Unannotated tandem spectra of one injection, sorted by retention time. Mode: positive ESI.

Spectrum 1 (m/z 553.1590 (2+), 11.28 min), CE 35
peaks <- data.frame(mz = c(373.1730, 416.9053, 453.0004, 462.9277, 484.7761, 492.9485, 495.0167, 506.8685, 519.2900, 529.4655, 530.2195, 534.8815, 554.6959, 587.1714),
  I = c(3, 3, 3, 2, 2, 4, 2, 35, 75, 4, 3, 5, 2, 100))

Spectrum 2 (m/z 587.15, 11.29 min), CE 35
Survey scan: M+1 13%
peaks <- data.frame(mz = c(519.2273, 529.2117, 541.2488),
  I = c(100, 1, 5))

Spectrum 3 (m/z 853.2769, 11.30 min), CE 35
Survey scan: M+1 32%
peaks <- data.frame(mz = c(347.2170, 367.2423, 509.3303, 529.2842, 530.3227, 671.3071, 672.3188, 691.3042, 692.3045, 716.7361, 784.7700, 806.7437, 816.9583, 829.9130),
  I = c(2, 4, 15, 30, 2, 28, 3, 100, 10, 2, 2, 4, 6, 2))

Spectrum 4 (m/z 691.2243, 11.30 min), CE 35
peaks <- data.frame(mz = c(347.1835, 367.2808, 368.3391, 509.2569, 510.2291, 527.2857, 529.1801, 530.2635, 554.6921, 622.8171, 632.9135, 644.8801, 652.9731, 667.8607),
  I = c(7, 24, 2, 43, 6, 2, 100, 6, 2, 5, 2, 14, 2, 3))

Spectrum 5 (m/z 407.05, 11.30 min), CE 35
peaks <- data.frame(mz = c(271.0896, 287.0975, 339.0303, 360.9184, 389.0498),
  I = c(6, 2, 100, 5, 2))

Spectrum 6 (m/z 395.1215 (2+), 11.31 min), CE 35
peaks <- data.frame(mz = c(258.9239, 266.8750, 271.1224, 326.6964, 378.0279, 519.3359),
  I = c(1, 1, 56, 1, 2, 100))

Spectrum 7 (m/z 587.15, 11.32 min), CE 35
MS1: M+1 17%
peaks <- data.frame(mz = c(471.1299, 519.2966, 529.1979, 541.2306),
  I = c(1, 100, 1, 4))

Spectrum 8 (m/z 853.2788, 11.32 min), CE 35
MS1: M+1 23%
peaks <- data.frame(mz = c(367.1426, 509.1841, 529.3401, 648.8950, 671.3330, 691.3307, 692.4051, 716.3658, 784.5617, 785.4803, 806.8294, 817.0692, 829.7527, 834.9999),
  I = c(4, 12, 25, 3, 16, 100, 8, 3, 7, 2, 15, 5, 4, 2))

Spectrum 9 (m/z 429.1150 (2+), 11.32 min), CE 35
peaks <- data.frame(mz = c(232.9270, 271.2780, 292.7390, 339.0056, 360.7659, 371.1646, 382.8136, 395.1292, 411.1929, 519.3278, 587.1510, 782.5786),
  I = c(1, 4, 3, 85, 22, 1, 14, 3, 4, 100, 9, 1))

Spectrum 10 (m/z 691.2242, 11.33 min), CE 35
peaks <- data.frame(mz = c(347.2411, 367.1819, 509.2366, 510.3307, 529.1987, 530.2993, 554.7986, 562.9179, 564.6812, 572.7527, 622.7177, 632.7979, 644.8998, 667.6018),
  I = c(8, 24, 43, 4, 100, 8, 6, 2, 5, 2, 9, 3, 11, 3))

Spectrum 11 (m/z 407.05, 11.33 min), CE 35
peaks <- data.frame(mz = c(271.1462, 287.0987, 339.1027, 360.8099, 389.0923),
  I = c(7, 2, 100, 7, 2))

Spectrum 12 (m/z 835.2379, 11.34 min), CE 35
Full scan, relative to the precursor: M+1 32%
peaks <- data.frame(mz = c(519.3896, 583.0023, 698.9150, 708.6592, 719.2509, 720.7734, 766.6085, 767.2510, 777.0700, 789.2311, 799.2173, 800.7194, 811.5742, 812.3008),
  I = c(10, 2, 3, 3, 5, 2, 9, 58, 2, 100, 6, 2, 5, 2))

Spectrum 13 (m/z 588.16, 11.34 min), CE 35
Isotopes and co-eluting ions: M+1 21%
peaks <- data.frame(mz = c(519.2505, 520.2571, 529.2115, 530.2169, 541.2172, 542.1990),
  I = c(100, 27, 4, 1, 3, 1))

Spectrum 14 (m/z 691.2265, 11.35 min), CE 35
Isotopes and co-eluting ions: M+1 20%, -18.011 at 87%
peaks <- data.frame(mz = c(347.2320, 367.1954, 509.2859, 510.2913, 529.2804, 530.2986, 554.5823, 562.7117, 564.7997, 572.9460, 574.9595, 622.7945, 644.7906, 667.8788),
  I = c(8, 26, 42, 7, 100, 9, 6, 6, 11, 6, 4, 12, 8, 3))

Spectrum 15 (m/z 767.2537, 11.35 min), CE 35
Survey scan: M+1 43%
peaks <- data.frame(mz = c(271.3379, 519.2271, 520.2383, 652.2743, 665.8480, 700.6381, 706.0752, 710.2563, 710.9517, 721.7525, 730.2974, 738.8363, 745.6286, 749.5742),
  I = c(2, 100, 42, 1, 1, 3, 1, 4, 3, 2, 1, 2, 2, 1))

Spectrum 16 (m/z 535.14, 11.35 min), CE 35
peaks <- data.frame(mz = c(253.3189, 271.1186, 272.1097, 287.1256, 338.9659, 398.9276, 406.9891, 408.8122, 416.8127, 418.8463, 466.8198, 476.7886, 488.8454, 511.9889),
  I = c(1, 26, 5, 100, 1, 9, 9, 13, 2, 5, 18, 2, 35, 2))

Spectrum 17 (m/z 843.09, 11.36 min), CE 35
peaks <- data.frame(mz = c(688.5644, 698.7111, 706.6982, 714.6114, 716.6033, 724.8475, 726.6463, 774.6351, 784.5907, 796.7779, 808.7418, 813.6697, 819.7342, 824.9230),
  I = c(4, 5, 32, 9, 15, 5, 9, 100, 6, 33, 5, 5, 20, 4))

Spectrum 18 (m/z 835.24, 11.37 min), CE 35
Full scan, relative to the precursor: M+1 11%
peaks <- data.frame(mz = c(519.5176, 698.5615, 708.5787, 716.9793, 719.0248, 766.8227, 767.6136, 776.9714, 777.8254, 788.8340, 789.6024, 799.0892, 811.9189, 817.5089),
  I = c(17, 10, 14, 8, 27, 100, 21, 16, 10, 27, 15, 41, 14, 12))

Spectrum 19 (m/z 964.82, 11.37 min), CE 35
peaks <- data.frame(mz = c(760.5432, 828.3592, 836.7629, 838.6113, 848.5777, 896.5491, 906.2314, 907.3755, 918.7205, 928.2336, 935.7974, 940.9275, 941.7502, 945.9068),
  I = c(16, 100, 12, 36, 12, 59, 15, 13, 42, 9, 9, 13, 55, 12))

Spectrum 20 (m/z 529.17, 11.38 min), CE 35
peaks <- data.frame(mz = c(205.0961, 347.2004, 367.2155, 368.2979, 392.8364, 400.9117, 402.8604, 410.8045, 412.8417, 460.8048, 471.1055, 482.8317, 492.9622, 511.1437),
  I = c(5, 8, 100, 5, 15, 12, 33, 7, 10, 21, 7, 4, 8, 2))

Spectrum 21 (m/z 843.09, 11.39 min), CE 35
peaks <- data.frame(mz = c(658.8859, 706.4473, 710.6574, 714.5443, 716.6127, 726.5597, 758.8455, 774.5502, 783.5320, 793.4514, 796.6472, 806.3571, 808.7056, 819.9614),
  I = c(4, 21, 6, 6, 11, 20, 9, 100, 5, 4, 21, 5, 10, 10))

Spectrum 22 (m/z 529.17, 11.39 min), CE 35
peaks <- data.frame(mz = c(205.1316, 347.2062, 367.1978, 368.2589, 392.7960, 400.7897, 402.8185, 410.8300, 412.8673, 460.7249, 471.0018, 482.7390, 493.0233),
  I = c(5, 12, 100, 8, 15, 10, 34, 5, 9, 17, 4, 4, 3))

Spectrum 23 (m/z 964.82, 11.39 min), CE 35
peaks <- data.frame(mz = c(539.8037, 760.5724, 828.5624, 836.4377, 838.5463, 848.6446, 896.5532, 907.7683, 912.1082, 918.6122, 927.6847, 930.5916, 941.2787, 941.8977),
  I = c(9, 12, 100, 14, 30, 12, 25, 8, 11, 31, 8, 25, 28, 23))

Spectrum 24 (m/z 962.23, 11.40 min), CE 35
peaks <- data.frame(mz = c(708.8792, 713.2987, 786.4449, 843.9570, 845.7211, 879.6121, 893.4210, 894.2629, 903.4471, 904.8450, 915.7461, 927.8011, 938.7249, 943.8083),
  I = c(11, 10, 16, 22, 10, 15, 10, 13, 14, 22, 64, 46, 100, 10))

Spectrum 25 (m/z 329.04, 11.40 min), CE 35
peaks <- data.frame(mz = c(208.8488, 271.1147),
  I = c(1, 100))

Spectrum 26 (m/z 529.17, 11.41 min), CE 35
peaks <- data.frame(mz = c(205.0658, 347.1649, 367.2365, 368.3049, 392.8487, 400.8239, 402.7985, 410.8345, 412.8134, 460.7579, 470.9205, 482.7440, 492.8699, 521.2208),
  I = c(6, 13, 100, 3, 10, 12, 20, 5, 9, 13, 2, 3, 4, 1))

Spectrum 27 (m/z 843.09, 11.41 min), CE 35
peaks <- data.frame(mz = c(651.0854, 706.6320, 709.1517, 714.6873, 716.5407, 724.9455, 726.7893, 758.5449, 774.5864, 784.4940, 796.5828, 819.6994, 824.1023, 825.2548),
  I = c(3, 12, 3, 8, 13, 9, 3, 3, 100, 7, 13, 5, 3, 3))

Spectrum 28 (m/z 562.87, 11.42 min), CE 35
peaks <- data.frame(mz = c(271.0473, 329.0031, 330.1939, 331.0934, 386.9689, 389.0551, 426.8314, 436.8669, 444.9278, 446.9276, 494.7413, 503.0010, 504.8437, 527.0187),
  I = c(18, 76, 4, 19, 6, 4, 4, 8, 60, 100, 13, 6, 8, 4))

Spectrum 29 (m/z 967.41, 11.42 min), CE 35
peaks <- data.frame(mz = c(734.7292, 792.7104, 850.2397, 850.8867, 879.8222, 892.5303, 898.4727, 899.3012, 908.7086, 909.6635, 920.8925, 930.8428, 943.9011, 949.2203),
  I = c(30, 21, 19, 100, 11, 23, 22, 16, 46, 19, 63, 23, 14, 13))

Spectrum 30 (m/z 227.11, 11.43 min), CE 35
peaks <- data.frame(mz = c(98.8843, 109.9210, 137.8999, 156.0602, 158.9062, 180.0033, 181.0664, 192.0590, 209.0248, 210.0410),
  I = c(1, 6, 9, 7, 7, 10, 2, 1, 29, 100))

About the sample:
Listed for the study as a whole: food metagenome, blank sample
Mass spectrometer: LTQ-FT (Thermo Fisher Scientific)
Run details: food: Pork hum; organism: food metagenome
Data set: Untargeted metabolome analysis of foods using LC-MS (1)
